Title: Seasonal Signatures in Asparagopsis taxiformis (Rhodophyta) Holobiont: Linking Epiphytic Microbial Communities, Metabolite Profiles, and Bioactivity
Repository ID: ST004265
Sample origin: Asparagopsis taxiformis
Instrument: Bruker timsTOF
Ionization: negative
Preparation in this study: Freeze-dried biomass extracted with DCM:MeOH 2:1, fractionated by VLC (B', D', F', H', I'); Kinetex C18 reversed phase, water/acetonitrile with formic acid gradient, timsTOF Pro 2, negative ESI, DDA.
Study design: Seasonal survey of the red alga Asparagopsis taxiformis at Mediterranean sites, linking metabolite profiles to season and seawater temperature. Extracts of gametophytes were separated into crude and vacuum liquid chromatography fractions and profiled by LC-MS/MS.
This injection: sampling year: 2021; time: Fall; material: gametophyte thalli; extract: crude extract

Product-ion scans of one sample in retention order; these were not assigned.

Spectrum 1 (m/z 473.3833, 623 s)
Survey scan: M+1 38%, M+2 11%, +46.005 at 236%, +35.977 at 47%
# mass/charge height
473.3845 100.00
473.2847 6.38

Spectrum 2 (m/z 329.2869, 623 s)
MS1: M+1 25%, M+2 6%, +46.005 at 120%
# mass/charge height
329.2880 100.00
313.2563 6.06
283.2644 3.30
311.2792 2.59
295.2482 2.55
314.2547 2.26
311.2644 2.17
284.2682 1.55

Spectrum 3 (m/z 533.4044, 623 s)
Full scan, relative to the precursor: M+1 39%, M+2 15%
# mass/charge height
473.3841 100.00
474.3877 38.55
219.0865 8.77
126.9036 5.94
475.3952 4.98
457.3569 2.40

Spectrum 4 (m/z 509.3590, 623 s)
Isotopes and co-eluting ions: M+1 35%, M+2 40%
# mass/charge height
449.2928 100.00
190.0071 63.62

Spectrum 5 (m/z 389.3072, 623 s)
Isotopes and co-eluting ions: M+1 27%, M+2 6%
# mass/charge height
329.2874 100.00

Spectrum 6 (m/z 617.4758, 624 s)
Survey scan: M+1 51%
# mass/charge height
601.4492 100.00
363.1852 89.99
532.3715 58.94
531.3713 55.86
617.4772 46.29
602.4501 36.74
364.1870 34.13
365.1761 14.09
365.1944 14.09
603.4567 12.17
452.3120 11.93
373.2311 10.26
255.2340 9.55
553.2745 9.55
126.9047 9.07

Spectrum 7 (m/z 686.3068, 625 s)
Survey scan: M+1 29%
# mass/charge height
641.5726 100.00
642.5782 23.80
312.2880 10.86
134.8939 8.35

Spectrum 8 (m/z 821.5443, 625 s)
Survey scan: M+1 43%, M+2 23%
# mass/charge height
821.5449 100.00
126.9046 11.99
691.4334 6.81
255.2309 6.13
303.2332 5.45

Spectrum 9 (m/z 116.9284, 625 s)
# mass/charge height
116.9289 100.00
100.9264 57.32

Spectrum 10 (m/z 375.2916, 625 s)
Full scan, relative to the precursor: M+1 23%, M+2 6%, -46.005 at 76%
# mass/charge height
374.3029 100.00

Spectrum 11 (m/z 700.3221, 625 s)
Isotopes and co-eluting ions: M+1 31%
# mass/charge height
641.5734 100.00
312.2900 25.15
642.5721 19.19
642.6110 6.79
313.2979 5.84

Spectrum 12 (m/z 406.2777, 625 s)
# mass/charge height
389.2553 100.00

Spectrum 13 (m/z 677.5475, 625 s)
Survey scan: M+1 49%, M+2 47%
# mass/charge height
126.9062 100.00

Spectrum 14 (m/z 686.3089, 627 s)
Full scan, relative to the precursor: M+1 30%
# mass/charge height
641.5719 100.00
684.4904 28.42
642.5757 27.91
312.2903 20.67
126.9066 10.33
457.2725 10.33

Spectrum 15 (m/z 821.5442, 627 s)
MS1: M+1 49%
# mass/charge height
821.5447 100.00
126.9043 56.98
303.2298 25.88

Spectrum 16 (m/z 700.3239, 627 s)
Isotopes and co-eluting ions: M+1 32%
# mass/charge height
641.5729 100.00
642.5739 43.16
312.2882 23.14
313.2931 5.40
456.2684 5.04
349.1044 4.44

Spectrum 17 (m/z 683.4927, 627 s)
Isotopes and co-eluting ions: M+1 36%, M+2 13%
# mass/charge height
683.4915 100.00
126.9047 42.75
281.2506 27.17

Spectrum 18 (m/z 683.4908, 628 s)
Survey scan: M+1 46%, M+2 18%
# mass/charge height
683.4875 100.00
281.2477 23.41
126.9053 18.07

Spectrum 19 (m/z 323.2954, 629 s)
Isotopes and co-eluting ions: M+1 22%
# mass/charge height
323.2959 100.00

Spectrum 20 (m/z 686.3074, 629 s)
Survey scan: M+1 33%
# mass/charge height
641.5712 100.00
684.4920 20.46
642.5701 18.33
312.2914 17.02
683.4897 6.55
126.9055 6.38

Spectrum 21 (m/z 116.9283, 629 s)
# mass/charge height
100.9261 100.00
116.9279 82.32

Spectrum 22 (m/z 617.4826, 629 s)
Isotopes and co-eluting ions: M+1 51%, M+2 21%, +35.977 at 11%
# mass/charge height
363.1854 100.00
531.3684 73.58
601.4524 71.58
602.4494 61.52
532.3746 50.29
617.4817 36.89
364.1846 20.31
533.3668 14.60
283.2643 11.24
269.2484 10.25
365.1849 10.25
126.9060 7.69
601.4175 7.50

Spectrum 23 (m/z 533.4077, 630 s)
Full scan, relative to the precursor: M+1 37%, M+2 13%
# mass/charge height
473.3842 100.00
474.3884 39.45
475.3863 5.76
126.9053 3.98
473.4207 2.15
474.2493 2.10
387.2712 2.04

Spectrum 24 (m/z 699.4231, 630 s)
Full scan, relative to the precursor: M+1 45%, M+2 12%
# mass/charge height
641.5715 100.00
699.4219 84.47
312.2853 30.22
476.2795 8.78
477.2707 7.43
496.2797 6.59

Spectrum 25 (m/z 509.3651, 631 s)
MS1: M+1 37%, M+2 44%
# mass/charge height
363.1831 100.00

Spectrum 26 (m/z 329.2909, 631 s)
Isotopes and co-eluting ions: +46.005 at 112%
# mass/charge height
329.2882 100.00
283.2636 8.40
311.2762 7.06
313.2539 6.97
295.2468 3.10
267.8316 2.58

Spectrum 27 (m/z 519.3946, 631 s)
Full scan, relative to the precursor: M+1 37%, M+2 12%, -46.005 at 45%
# mass/charge height
473.3851 100.00
474.3847 41.41
475.3982 5.69
419.7822 4.84
220.0891 4.48

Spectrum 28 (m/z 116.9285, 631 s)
# mass/charge height
116.9283 100.00

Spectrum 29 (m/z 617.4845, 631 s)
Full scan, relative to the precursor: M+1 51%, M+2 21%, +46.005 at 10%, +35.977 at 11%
# mass/charge height
363.1844 100.00
531.3726 92.92
601.4509 84.96
602.4534 68.95
617.4817 57.67
532.3758 44.70
364.1851 21.89
533.3774 17.65
227.1956 14.59
283.2649 12.94
533.3451 11.53
126.9054 8.70

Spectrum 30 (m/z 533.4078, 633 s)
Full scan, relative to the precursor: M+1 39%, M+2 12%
# mass/charge height
473.3847 100.00
474.3874 39.04
475.3855 7.72
126.9052 5.72
387.2772 2.39

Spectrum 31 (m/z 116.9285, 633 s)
# mass/charge height
116.9285 100.00
100.9255 34.59

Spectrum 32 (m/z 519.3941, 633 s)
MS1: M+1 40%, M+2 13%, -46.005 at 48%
# mass/charge height
473.3852 100.00
474.3871 35.91
457.3499 4.61
475.3830 4.23

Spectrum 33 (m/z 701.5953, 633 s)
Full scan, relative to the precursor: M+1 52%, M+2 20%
# mass/charge height
641.5724 100.00
642.5758 44.80
312.2919 15.23
643.5773 11.00
699.4277 8.88
313.2901 7.77
227.2057 4.94
330.2907 4.44
456.2708 4.34

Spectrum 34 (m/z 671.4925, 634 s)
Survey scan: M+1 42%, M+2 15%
# mass/charge height
671.4933 100.00
281.2483 34.50
269.2476 16.64
611.3204 5.11
118.9937 4.23
282.2596 3.70
594.3227 3.61
118.9264 3.34
295.0761 3.34

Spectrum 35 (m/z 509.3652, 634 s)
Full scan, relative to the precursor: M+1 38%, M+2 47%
# mass/charge height
509.2660 100.00

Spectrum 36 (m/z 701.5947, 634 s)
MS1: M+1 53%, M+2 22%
# mass/charge height
641.5720 100.00
642.5770 36.52
643.5792 17.54
312.2877 6.78
227.2024 5.43
312.2984 4.55
324.8630 4.36
642.6217 3.97

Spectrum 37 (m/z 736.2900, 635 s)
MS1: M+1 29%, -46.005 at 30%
# mass/charge height
282.2795 100.00
677.4491 61.13
283.2813 39.67
328.2769 39.67
678.6063 38.09
116.9287 36.50

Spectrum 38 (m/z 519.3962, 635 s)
# mass/charge height
473.3857 100.00
474.3883 40.89
475.3773 4.75

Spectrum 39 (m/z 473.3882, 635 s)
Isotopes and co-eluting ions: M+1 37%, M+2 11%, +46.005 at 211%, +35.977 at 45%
# mass/charge height
473.3844 100.00
126.9045 21.18
457.3531 21.01
219.0885 17.24

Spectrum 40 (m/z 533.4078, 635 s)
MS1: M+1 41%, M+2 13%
# mass/charge height
473.3849 100.00
474.3880 41.87
475.3821 12.88
387.2740 3.30
473.0426 2.51
467.2297 2.41
